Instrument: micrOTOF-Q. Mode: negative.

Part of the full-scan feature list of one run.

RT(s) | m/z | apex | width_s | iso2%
772 | 446.902 | 3.6e2 | 6 | -
772 | 340.202 | 5.4e2 | 14 | -
772 | 130.969 | 2.2e2 | 5 | -
772 | 249.968 | 2.0e2 | 2 | -
772 | 407.191 | 3.9e2 | 5 | -
772 | 294.951 | 3.4e2 | 2 | -
773 | 452.922 | 7.8e2 | 17 | -
773 | 362.941 | 2.3e2 | 4 | -
774 | 327.136 | 2.8e2 | 2 | -
774 | 363.111 | 7.1e2 | 3 | -
774 | 311.166 | 5.3e2 | 4 | -
774 | 365.113 | 5.2e2 | 4 | -
774 | 326.186 | 2.7e2 | 2 | -
775 | 431.097 | 2.2e2 | 2 | -
775 | 656.892 | 1.7e2 | 3 | -
776 | 226.964 | 3.3e2 | 1 | -
776 | 433.103 | 1.8e2 | 2 | -
776 | 635.421 | 5.7e2 | 4 | -
777 | 158.980 | 3.1e2 | 7 | -
777 | 130.969 | 3.3e2 | 2 | -
777 | 588.901 | 3.1e2 | 7 | -
778 | 276.949 | 1.9e2 | 5 | -
779 | 116.930 | 2.6e2 | 4 | -
780 | 226.969 | 3.3e2 | 7 | -
780 | 446.911 | 3.0e2 | 2 | -
780 | 304.912 | 2.6e2 | 4 | -
780 | 294.954 | 2.5e2 | 3 | -
781 | 363.211 | 4.9e2 | 3 | -
781 | 116.932 | 2.6e2 | 1 | -
781 | 341.199 | 3.1e2 | 4 | -
781 | 582.892 | 2.8e2 | 3 | -
783 | 271.225 | 3.8e2 | 3 | -
783 | 269.211 | 2.3e2 | 3 | -
783 | 311.166 | 4.3e2 | 1 | -
783 | 608.425 | 2.3e2 | 1 | -
784 | 588.907 | 3.8e2 | 2 | -
784 | 317.952 | 2.8e2 | 4 | -
784 | 551.350 | 1.9e2 | 3 | -
784 | 607.431 | 2.2e2 | 5 | -
785 | 276.947 | 2.6e2 | 3 | -
785 | 365.230 | 2.7e2 | 3 | -
785 | 310.931 | 8.4e2 | 10 | -
786 | 452.922 | 7.4e2 | 19 | -
786 | 446.904 | 2.8e2 | 4 | -
787 | 311.168 | 4.3e2 | 8 | -
789 | 310.929 | 5.9e2 | 6 | -
789 | 375.275 | 2.8e2 | 3 | -
790 | 304.911 | 2.3e2 | 2 | -
790 | 326.190 | 2.2e2 | 3 | -
790 | 656.901 | 2.0e2 | 4 | -
791 | 226.969 | 3.5e2 | 3 | -
791 | 446.904 | 2.8e2 | 2 | -
791 | 582.877 | 2.0e2 | 3 | -
791 | 362.939 | 1.8e2 | 4 | -
793 | 226.964 | 3.7e2 | 3 | -
793 | 514.896 | 2.9e2 | 8 | -
793 | 372.320 | 5.0e2 | 2 | -
793 | 297.244 | 4.6e2 | 3 | -
793 | 518.879 | 2.6e2 | 2 | -
793 | 656.887 | 1.8e2 | 4 | -
793 | 292.924 | 1.7e2 | 3 | -
794 | 611.153 | 3.6e2 | 2 | -
794 | 475.174 | 7.4e2 | 5 | -
794 | 543.165 | 5.3e2 | 4 | -
794 | 130.965 | 1.8e2 | 3 | -
795 | 251.202 | 3.4e2 | 5 | -
796 | 452.929 | 6.2e2 | 4 | -
796 | 319.186 | 3.2e2 | 2 | -
796 | 393.171 | 1.7e2 | 6 | -
796 | 344.280 | 2.2e2 | 2 | -
797 | 543.162 | 4.2e2 | 3 | -
797 | 226.967 | 4.0e2 | 6 | -
797 | 331.170 | 5.6e2 | 4 | -
797 | 326.184 | 2.2e2 | 2 | -
798 | 399.162 | 3.3e2 | 2 | -
799 | 180.974 | 8.5e2 | 26 | -
799 | 311.166 | 3.7e2 | 7 | -
799 | 294.953 | 2.8e2 | 2 | -
800 | 310.932 | 6.4e2 | 11 | -
800 | 446.903 | 3.8e2 | 3 | -
800 | 130.969 | 1.7e2 | 6 | -
800 | 656.887 | 3.0e2 | 3 | -
800 | 226.963 | 2.2e2 | 3 | -
800 | 514.902 | 2.1e2 | 6 | -
801 | 469.152 | 2.1e2 | 3 | -
801 | 611.152 | 3.2e2 | 8 | -
802 | 315.252 | 2.5e2 | 4 | -
802 | 398.324 | 1.9e2 | 2 | -
803 | 606.412 | 3.1e2 | 3 | -
803 | 549.377 | 2.0e2 | 3 | -
804 | 249.968 | 2.0e2 | 4 | -
804 | 544.159 | 2.9e2 | 2 | -
804 | 385.942 | 1.7e2 | 3 | -
805 | 543.163 | 6.0e2 | 4 | -
805 | 588.906 | 3.5e2 | 6 | -
805 | 342.199 | 3.9e2 | 3 | -
805 | 297.151 | 1.7e2 | 2 | -
806 | 409.182 | 3.7e2 | 3 | -
806 | 679.145 | 1.7e2 | 3 | -
807 | 475.174 | 7.2e2 | 10 | -
807 | 408.188 | 5.4e2 | 4 | -
807 | 446.898 | 4.2e2 | 4 | -
807 | 277.182 | 5.5e2 | 5 | -
807 | 514.895 | 2.9e2 | 4 | -
807 | 405.184 | 2.5e2 | 3 | -
807 | 249.964 | 2.2e2 | 4 | -
807 | 130.968 | 2.1e2 | 7 | -
808 | 226.965 | 3.0e2 | 4 | -
808 | 311.169 | 3.4e2 | 2 | -
808 | 310.929 | 5.8e2 | 12 | -
809 | 337.207 | 7.9e2 | 2 | -
809 | 378.920 | 6.2e2 | 6 | -
809 | 588.900 | 3.8e2 | 3 | -
809 | 325.186 | 6.5e2 | 3 | -
809 | 709.487 | 2.0e2 | 3 | -
810 | 514.891 | 4.8e2 | 6 | -
810 | 656.882 | 1.8e2 | 2 | -
810 | 180.974 | 8.0e2 | 7 | -
810 | 520.911 | 7.0e2 | 12 | -
810 | 619.427 | 3.2e2 | 4 | -
811 | 158.980 | 2.3e2 | 5 | -
811 | 249.966 | 2.2e2 | 2 | -
812 | 378.914 | 5.3e2 | 4 | -
812 | 724.880 | 2.0e2 | 2 | -
812 | 325.184 | 5.1e2 | 8 | -
812 | 311.169 | 4.9e2 | 4 | -
812 | 588.891 | 3.4e2 | 3 | -
813 | 452.922 | 8.2e2 | 21 | -
813 | 325.179 | 6.8e2 | 4 | -
813 | 174.958 | 6.4e2 | 6 | -
813 | 294.952 | 1.8e2 | 3 | -
813 | 226.968 | 3.8e2 | 3 | -
814 | 378.921 | 6.5e2 | 4 | -
815 | 452.926 | 7.0e2 | 4 | -
815 | 362.938 | 2.7e2 | 4 | -
815 | 475.177 | 6.3e2 | 2 | -
816 | 544.164 | 2.4e2 | 2 | -
816 | 650.873 | 2.3e2 | 2 | -
816 | 537.145 | 1.7e2 | 3 | -
817 | 543.164 | 6.3e2 | 5 | -
817 | 317.952 | 1.9e2 | 4 | -
817 | 158.979 | 2.7e2 | 4 | -
817 | 367.229 | 2.2e2 | 4 | -
818 | 611.149 | 3.3e2 | 3 | -
818 | 476.189 | 2.4e2 | 3 | -
818 | 378.918 | 5.8e2 | 9 | -
818 | 310.935 | 3.8e2 | 3 | -
818 | 114.988 | 2.9e2 | 2 | -
819 | 311.169 | 4.4e2 | 6 | -
820 | 174.956 | 7.6e2 | 9 | -
820 | 174.952 | 6.7e2 | 3 | -
820 | 409.187 | 2.0e2 | 4 | -
821 | 588.900 | 3.2e2 | 7 | -
821 | 369.204 | 8.3e2 | 4 | -
821 | 437.183 | 3.5e2 | 2 | -
821 | 505.180 | 2.4e2 | 2 | -
822 | 341.200 | 6.7e2 | 3 | -
822 | 315.251 | 2.5e2 | 3 | -
822 | 656.896 | 1.8e2 | 2 | -
822 | 310.934 | 5.0e2 | 5 | -
822 | 317.950 | 3.3e2 | 2 | -
823 | 514.890 | 1.9e2 | 3 | -
824 | 408.186 | 2.7e2 | 4 | -
824 | 588.897 | 3.0e2 | 2 | -
824 | 636.434 | 2.8e2 | 5 | -
825 | 414.194 | 6.0e2 | 2 | -
825 | 341.202 | 3.4e2 | 2 | -
825 | 611.144 | 2.1e2 | 1 | -
825 | 311.164 | 3.6e2 | 3 | -
826 | 340.204 | 5.9e2 | 4 | -
826 | 549.168 | 6.2e2 | 4 | -
826 | 407.180 | 5.2e2 | 2 | -
826 | 543.155 | 2.3e2 | 3 | -
827 | 709.486 | 1.8e2 | 5 | -
827 | 325.188 | 4.3e2 | 3 | -
827 | 295.188 | 8.6e2 | 2 | -
828 | 431.166 | 5.9e2 | 2 | -
828 | 407.188 | 5.1e2 | 3 | -
828 | 310.928 | 3.6e2 | 5 | -
828 | 227.202 | 7.6e2 | 2 | -
828 | 325.183 | 5.6e2 | 8 | -
828 | 158.977 | 2.2e2 | 2 | -
828 | 363.180 | 4.3e2 | 3 | -
829 | 588.903 | 2.7e2 | 3 | -
830 | 565.354 | 2.7e2 | 2 | -
830 | 116.931 | 2.5e2 | 5 | -
831 | 378.911 | 4.3e2 | 2 | -
831 | 520.909 | 5.6e2 | 3 | -
832 | 310.936 | 4.9e2 | 4 | -
832 | 588.903 | 4.7e2 | 10 | -
832 | 294.954 | 3.3e2 | 4 | -
833 | 520.916 | 7.8e2 | 8 | -
833 | 582.883 | 2.4e2 | 2 | -
833 | 317.953 | 2.2e2 | 4 | -
833 | 277.219 | 4.8e2 | 3 | -
834 | 340.200 | 2.1e2 | 3 | -
835 | 226.967 | 3.0e2 | 2 | -
835 | 344.940 | 2.4e2 | 2 | -
835 | 367.242 | 5.1e2 | 2 | -
835 | 158.980 | 2.9e2 | 3 | -
